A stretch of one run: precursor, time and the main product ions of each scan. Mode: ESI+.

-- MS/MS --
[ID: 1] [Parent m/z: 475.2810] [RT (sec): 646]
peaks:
115.963 316
133.089 266
135.121 303
139.113 316
163.109 303
177.092 316
252.134 379
254.284 341
272.068 531
287.205 657
327.251 720
347.192 291
361.260 430
393.184 266
394.361 278
396.253 354
435.205 556
435.225 619
447.244 278
457.332 312
457.349 493
458.336 999

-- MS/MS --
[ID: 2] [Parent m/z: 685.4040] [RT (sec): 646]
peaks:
69.034 59
123.124 114
133.086 70
221.142 27
283.132 24
356.065 34
398.697 20
416.231 20
429.177 65
507.374 20
524.964 21
528.255 26
555.267 29
595.077 20
600.259 58
621.222 20
623.400 22
627.337 36
631.385 42
651.422 25
663.369 20
685.411 999

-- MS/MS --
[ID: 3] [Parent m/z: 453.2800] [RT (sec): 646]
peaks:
117.092 904
122.953 428
143.082 428
157.108 785
157.133 523
186.987 500
190.120 500
190.131 785
203.185 452
215.182 476
261.193 500
266.197 975
268.257 452
281.191 666
282.233 904
353.769 452
371.167 713
373.255 523
405.316 999
413.194 476
413.211 547
419.757 476

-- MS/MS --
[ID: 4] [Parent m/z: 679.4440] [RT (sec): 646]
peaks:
112.110 136
184.075 999
280.937 107
313.279 278
373.208 210
380.314 107
383.322 229
397.387 117
445.034 122
471.240 141
486.292 112
489.360 151
540.627 122
600.726 146
602.233 136
613.297 117
621.318 151
633.200 117
638.105 107
651.401 214
662.277 151
671.854 127

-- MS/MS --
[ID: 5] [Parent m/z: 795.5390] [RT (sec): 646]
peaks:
143.108 360
220.045 360
375.317 999
379.171 546
380.307 320
417.122 320
421.218 346
481.210 506
482.275 266
521.219 946
556.144 280
557.302 360
601.758 266
619.292 320
636.355 306
639.299 333
671.149 413
686.631 320
710.250 333
728.434 400
755.546 280
759.177 453

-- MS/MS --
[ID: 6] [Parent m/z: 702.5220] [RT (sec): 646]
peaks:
89.060 305
133.086 999
171.108 279
183.205 339
227.235 542
271.260 402
309.196 533
315.291 339
323.212 237
356.234 229
409.297 533
420.249 466
421.233 229
489.051 245
563.500 364
578.974 305
590.350 322
592.339 296
601.476 237
641.497 220
661.311 305
684.385 322

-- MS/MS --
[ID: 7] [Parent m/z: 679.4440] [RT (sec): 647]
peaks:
145.084 205
184.076 869
198.121 232
228.137 205
265.118 259
302.198 223
334.203 250
358.065 205
373.186 348
440.239 268
463.385 223
467.396 223
470.065 286
545.663 232
554.270 294
604.316 375
619.320 999
621.309 384
622.350 652
627.450 241
661.409 294
671.800 232

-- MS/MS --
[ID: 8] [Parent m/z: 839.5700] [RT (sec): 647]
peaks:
229.053 16
303.811 16
317.163 21
338.952 16
471.033 30
477.199 20
533.292 24
591.176 20
601.282 24
637.286 20
646.383 17
677.668 15
703.261 31
741.294 16
779.465 17
782.242 21
786.586 26
793.994 20
798.867 18
800.231 19
809.938 39
839.576 999

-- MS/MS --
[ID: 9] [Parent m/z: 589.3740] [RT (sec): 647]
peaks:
167.123 68
168.085 60
205.140 134
238.149 74
302.968 66
343.248 77
392.307 66
405.244 121
411.278 189
444.295 93
453.300 74
454.184 74
463.760 63
502.395 123
507.259 63
507.797 85
543.298 68
543.402 66
555.866 101
572.256 134
573.351 74
589.373 999

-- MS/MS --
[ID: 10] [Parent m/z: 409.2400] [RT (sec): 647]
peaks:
79.051 562
83.052 890
99.118 281
125.097 562
144.993 375
154.094 718
158.977 297
167.078 359
169.101 312
190.089 999
190.166 328
210.194 343
248.177 718
257.137 375
265.062 312
281.181 375
326.209 297
326.956 546
344.302 921
356.347 562
368.201 328
370.274 328

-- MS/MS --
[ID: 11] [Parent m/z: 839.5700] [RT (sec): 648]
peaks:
133.082 15
188.105 15
209.044 12
209.100 13
235.151 15
278.147 15
330.682 13
396.232 23
422.261 28
517.588 18
555.222 15
619.309 24
632.338 20
676.847 18
754.125 15
757.288 18
759.338 13
777.893 13
783.036 15
799.271 20
822.590 15
839.576 999

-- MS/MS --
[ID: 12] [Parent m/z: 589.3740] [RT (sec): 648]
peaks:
131.116 289
165.076 289
207.064 315
273.083 552
301.201 591
356.206 394
357.205 328
358.696 736
385.204 421
410.336 315
412.190 342
430.180 999
440.723 328
443.291 381
444.210 355
501.382 605
537.379 486
546.342 883
553.438 368
571.364 486
575.307 302
580.952 657

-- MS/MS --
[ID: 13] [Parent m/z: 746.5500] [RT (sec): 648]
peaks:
89.058 241
174.990 321
177.114 241
221.147 459
223.087 494
265.156 321
266.983 287
301.072 253
309.186 264
328.179 299
385.161 574
385.178 666
399.191 999
406.038 287
421.261 253
424.149 344
520.332 275
613.315 631
616.661 287
665.144 253
687.372 551
716.726 459

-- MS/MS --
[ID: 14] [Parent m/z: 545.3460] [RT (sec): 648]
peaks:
151.119 620
260.131 820
262.016 560
298.736 560
329.145 480
334.274 480
345.241 480
369.162 480
383.336 520
383.704 620
391.312 500
417.297 999
423.086 500
429.227 520
437.155 560
481.241 640
485.419 480
501.293 500
505.340 599
512.443 660
527.320 540
527.361 500

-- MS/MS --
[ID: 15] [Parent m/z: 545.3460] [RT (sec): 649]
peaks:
97.099 500
135.082 521
147.122 521
193.209 869
217.199 456
248.167 456
248.181 869
280.033 521
303.236 608
319.229 456
326.170 521
346.293 500
347.298 760
358.772 564
377.112 521
381.167 521
385.346 890
458.267 999
463.310 564
501.394 695
502.319 543
505.282 608

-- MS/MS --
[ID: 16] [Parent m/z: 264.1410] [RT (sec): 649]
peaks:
91.053 149
136.084 142
137.133 156
148.080 142
149.138 191
195.121 248
205.122 198
207.114 191
208.111 677
208.123 807
221.113 474
221.130 156
222.121 999
222.138 184
223.118 184
234.129 184
234.141 184
235.149 170
236.144 156
247.047 198
249.059 319
249.071 191

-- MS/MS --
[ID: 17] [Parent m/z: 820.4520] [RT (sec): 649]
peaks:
69.070 30
129.069 21
177.118 37
211.180 19
266.183 22
399.049 18
401.149 21
411.286 18
478.289 27
550.760 25
580.842 78
603.316 23
619.305 24
632.235 18
636.911 21
638.488 22
638.635 33
680.428 18
700.760 21
799.461 22
806.021 22
820.455 999

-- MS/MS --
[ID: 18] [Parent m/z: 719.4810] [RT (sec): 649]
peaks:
184.070 302
184.081 394
251.158 329
330.195 355
351.195 999
385.164 342
385.183 552
399.329 394
453.184 368
481.570 394
505.516 434
598.125 316
619.774 329
629.497 316
639.422 342
663.338 368
674.429 421
680.013 329
681.514 381
689.883 447
706.662 316
707.030 394

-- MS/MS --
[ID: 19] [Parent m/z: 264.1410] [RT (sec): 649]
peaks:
91.057 144
107.089 144
145.102 160
150.993 160
153.081 262
173.099 267
181.105 155
193.090 134
194.099 289
208.110 667
219.013 176
221.200 240
222.140 353
223.155 203
223.977 203
234.131 176
235.038 134
235.134 251
236.126 267
249.061 999
249.160 230
250.076 203

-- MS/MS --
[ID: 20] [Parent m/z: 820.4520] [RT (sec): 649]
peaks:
133.088 15
140.067 15
159.142 17
164.073 15
177.120 15
206.054 25
385.174 15
401.138 15
578.286 21
650.265 17
655.460 16
659.372 15
686.460 15
702.494 19
703.429 22
732.451 17
736.328 17
748.417 36
803.528 20
805.071 18
812.443 21
820.459 999

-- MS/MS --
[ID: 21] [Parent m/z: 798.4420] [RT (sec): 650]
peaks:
105.070 29
147.050 23
184.077 15
243.157 25
263.033 18
282.055 18
293.210 17
294.811 29
295.226 33
335.216 15
468.305 15
469.766 15
487.257 15
515.311 19
570.938 29
571.107 20
577.880 15
718.377 23
750.361 18
752.402 29
763.373 29
798.453 999

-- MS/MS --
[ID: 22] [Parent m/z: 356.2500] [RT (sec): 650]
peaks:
58.069 466
91.056 555
137.128 488
144.930 422
151.064 466
161.021 400
165.879 422
187.098 555
199.065 599
204.978 999
205.107 400
205.124 400
211.877 400
225.079 444
242.099 422
243.112 422
252.151 488
255.861 466
273.132 533
283.160 577
315.192 444
327.299 644

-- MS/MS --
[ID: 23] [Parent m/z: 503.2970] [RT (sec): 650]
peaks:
71.089 367
119.086 301
123.040 279
139.122 404
170.118 184
196.055 184
233.153 220
244.058 294
247.057 389
321.188 191
379.162 786
380.161 999
399.196 198
401.319 243
414.317 206
422.027 264
423.303 220
443.319 228
446.327 323
463.298 206
467.302 691
467.823 919

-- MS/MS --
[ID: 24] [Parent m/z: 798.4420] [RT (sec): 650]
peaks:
81.073 14
200.117 13
255.207 18
296.218 13
437.257 14
512.143 21
526.530 21
532.183 13
539.513 16
565.246 15
569.088 14
581.318 14
616.955 16
713.293 16
715.689 16
735.290 19
735.500 37
763.027 14
780.385 16
789.971 18
794.258 19
798.447 999

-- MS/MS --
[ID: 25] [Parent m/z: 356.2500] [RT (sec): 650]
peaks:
129.070 814
133.013 426
151.121 389
167.147 407
173.039 536
179.183 463
240.154 536
244.202 389
254.110 869
256.116 463
256.155 629
257.148 426
272.173 610
273.212 907
285.117 426
288.049 407
325.334 389
338.280 555
339.174 389
339.202 999
339.252 389
356.252 389

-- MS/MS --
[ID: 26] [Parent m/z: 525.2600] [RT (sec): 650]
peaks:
126.088 188
133.094 179
177.110 171
201.137 333
220.137 359
222.108 171
298.114 196
327.202 205
327.214 213
362.131 231
385.177 999
385.199 248
388.689 256
401.150 623
402.131 316
419.737 179
443.174 401
444.147 444
460.273 376
484.354 179
485.115 213
507.461 188

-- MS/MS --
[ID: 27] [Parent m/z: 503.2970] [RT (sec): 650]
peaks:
163.081 319
179.065 354
193.168 345
249.107 207
345.313 207
363.122 518
379.149 328
380.157 497
380.175 587
385.184 405
390.152 259
420.186 216
444.332 431
445.327 319
463.217 224
463.288 362
467.292 313
467.313 999
467.806 665
468.300 242
468.324 897
485.372 423

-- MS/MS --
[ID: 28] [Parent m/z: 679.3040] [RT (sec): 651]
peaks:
148.079 33
186.077 29
262.178 35
264.097 26
274.153 40
400.320 29
447.334 35
457.371 57
522.443 37
554.391 28
556.910 43
557.113 26
559.110 34
562.274 50
589.339 32
598.262 32
601.256 45
604.362 29
605.447 33
619.313 136
635.528 28
679.312 999

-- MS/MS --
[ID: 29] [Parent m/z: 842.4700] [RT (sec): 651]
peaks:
258.157 59
385.180 51
410.242 135
481.257 49
514.294 80
517.359 59
551.302 61
575.746 110
630.320 61
634.342 49
657.419 53
708.379 72
719.703 82
743.215 51
753.392 63
759.349 87
760.327 118
761.320 276
772.317 55
839.485 51
839.805 53
842.464 999

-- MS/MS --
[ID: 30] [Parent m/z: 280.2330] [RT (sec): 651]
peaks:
74.098 105
79.057 151
81.033 108
81.073 146
95.048 81
95.087 251
109.101 86
124.127 132
133.103 140
137.100 108
154.134 133
156.176 111
166.088 113
173.057 208
201.050 386
201.063 124
202.050 999
203.052 113
209.109 116
210.192 89
224.203 167
280.233 666

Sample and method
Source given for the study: cover crops
Preparation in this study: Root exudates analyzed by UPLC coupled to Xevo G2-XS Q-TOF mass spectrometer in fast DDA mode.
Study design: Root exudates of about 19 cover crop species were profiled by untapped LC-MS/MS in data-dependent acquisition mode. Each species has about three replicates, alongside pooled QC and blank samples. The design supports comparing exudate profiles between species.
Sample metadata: material: root exudate
Data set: CoverCrop RootExudates LCMS/MS DDA
